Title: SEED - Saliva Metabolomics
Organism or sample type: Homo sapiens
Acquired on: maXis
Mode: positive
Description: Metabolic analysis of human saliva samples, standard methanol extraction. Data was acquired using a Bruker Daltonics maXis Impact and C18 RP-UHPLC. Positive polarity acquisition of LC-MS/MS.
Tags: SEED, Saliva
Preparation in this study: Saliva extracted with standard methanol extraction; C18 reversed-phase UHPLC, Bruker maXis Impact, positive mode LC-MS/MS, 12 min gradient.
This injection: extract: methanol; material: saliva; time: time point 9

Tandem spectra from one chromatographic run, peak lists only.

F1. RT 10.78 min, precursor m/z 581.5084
581.507 100
563.494 30
297.236 17
578.663 14
564.498 14
545.484 13
339.243 10
533.487 10
561.477 8
579.660 7
565.499 6
237.108 5
546.482 5
579.484 5

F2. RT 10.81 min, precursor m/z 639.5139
639.515 100
636.576 4
637.583 2
637.484 2
551.501 2
311.288 2
283.260 2
255.225 1
636.503 1
113.133 1
256.238 1

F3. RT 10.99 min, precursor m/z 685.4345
685.434 100
562.517 1

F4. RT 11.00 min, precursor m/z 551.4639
551.463 100
264.268 12
250.253 4
265.272 3
282.274 3
252.268 2
298.352 2
298.275 2
278.285 1
548.610 1
532.476 1
299.060 1
121.102 1
181.084 1

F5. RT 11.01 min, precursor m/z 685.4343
685.434 100

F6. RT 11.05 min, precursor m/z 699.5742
699.574 100
574.518 1
563.468 1

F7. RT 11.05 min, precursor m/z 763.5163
101.071 100
760.562 16
184.073 12
102.073 9
563.466 6
761.566 6
281.095 6
761.483 5

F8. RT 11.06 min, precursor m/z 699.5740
699.574 100
563.463 1

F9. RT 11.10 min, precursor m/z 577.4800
577.479 100
282.280 6
575.413 5
262.257 4
561.476 4
563.494 3
574.500 3
575.534 2
562.481 2
351.172 2
343.327 2
250.249 2
326.301 1
248.237 1

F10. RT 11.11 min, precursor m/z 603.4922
603.493 100
589.515 27
590.514 11
559.501 9
571.497 6
601.520 5
181.086 4
600.529 4
601.440 3
255.234 3
209.080 3
601.573 2
325.268 2
560.496 2

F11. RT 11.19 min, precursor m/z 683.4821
615.496 100
616.503 46
680.472 23
680.557 19
681.570 19
617.498 16
607.387 14
495.265 10
293.165 9

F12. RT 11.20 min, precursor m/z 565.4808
565.478 100
282.279 14
563.462 9
300.289 8
310.310 5
563.382 5
328.323 4
312.323 3
264.269 2
283.283 2
123.041 2
562.399 2
299.306 2
282.317 2

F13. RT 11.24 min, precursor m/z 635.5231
635.521 100
283.260 7
311.295 7
615.525 5
633.461 5
633.539 3
264.266 3
284.267 3
312.302 2
597.520 2
633.147 2
632.575 2
616.527 2
181.083 2

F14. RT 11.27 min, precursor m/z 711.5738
711.573 100
641.511 19
708.540 9
642.510 8
709.159 5
650.566 4
708.482 4
709.539 3
577.483 3
589.484 2
709.615 2
651.565 2
578.477 2
283.261 2

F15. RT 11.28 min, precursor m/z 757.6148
757.616 100
578.583 2
184.073 1
579.594 1

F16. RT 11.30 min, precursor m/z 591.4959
591.497 100
588.539 8
589.546 7
589.435 7
123.040 3
310.310 3
472.344 3
575.488 3
264.271 2
576.520 2

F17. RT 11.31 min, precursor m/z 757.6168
757.616 100
578.587 5
579.589 3
596.597 2
284.296 1
597.604 1
312.328 1
641.510 1
302.306 1

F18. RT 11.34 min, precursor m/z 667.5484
667.547 100
311.291 2
283.263 1
284.267 1
309.279 1
363.224 1

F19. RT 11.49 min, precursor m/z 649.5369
649.537 100
647.623 2
367.281 1
262.254 1
310.281 1
647.432 1
647.471 1
339.292 1
646.548 1
311.292 1
123.042 1

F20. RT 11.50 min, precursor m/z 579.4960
579.495 100
282.282 16
299.304 9
577.479 3
281.298 3
577.405 2
300.306 2
283.286 2
296.333 2
268.297 2
577.361 2
297.240 1

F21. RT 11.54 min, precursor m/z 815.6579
815.658 100
813.557 2
814.060 2
813.674 1
813.622 1

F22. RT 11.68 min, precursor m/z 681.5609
681.564 100
617.512 48
618.516 16
678.459 5
679.466 5
300.289 4
321.168 4
327.228 4
495.266 4

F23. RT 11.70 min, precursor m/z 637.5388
637.536 100
283.263 14
311.297 13
635.521 5
634.418 5
237.106 5
635.431 4
634.523 4
123.043 4
635.390 4

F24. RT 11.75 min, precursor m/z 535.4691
535.470 100
282.281 21
299.305 5
256.261 4
533.379 4
533.475 3
281.300 3
297.236 3
439.210 2
532.373 2
309.278 2

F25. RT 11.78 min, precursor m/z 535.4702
535.470 100
282.279 35
299.302 10
256.266 7
283.284 6
533.346 6
123.041 5
281.299 4
533.390 4
309.278 4
311.183 4
532.395 4
225.071 3
307.144 3

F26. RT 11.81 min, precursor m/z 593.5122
593.511 100
590.550 16
310.312 8
591.547 7
591.489 3
591.406 2
282.282 2
327.339 2
311.313 2
576.566 2
123.040 1
309.326 1
590.426 1
281.293 1

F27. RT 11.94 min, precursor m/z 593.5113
593.511 100
310.310 12
327.335 3
311.314 3
309.327 2
282.277 1
591.400 1
590.559 1
300.284 1
307.157 1

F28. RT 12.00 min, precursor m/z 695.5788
695.579 100
693.566 3
631.523 2
311.291 2
693.477 1
692.474 1

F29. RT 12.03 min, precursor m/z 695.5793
695.580 100
693.479 3
311.295 3
605.555 2
631.521 2
693.594 2
223.092 2
309.168 1
207.101 1
693.551 1
264.266 1

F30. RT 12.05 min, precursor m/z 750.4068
709.381 100
711.380 55
710.384 55
712.383 20
713.383 3

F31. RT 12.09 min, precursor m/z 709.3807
709.380 100
693.348 7
707.163 6
706.622 5
706.444 5
705.622 4
667.427 4
351.176 4
547.469 3
164.008 3
707.385 3
569.447 3
184.073 3
263.124 3
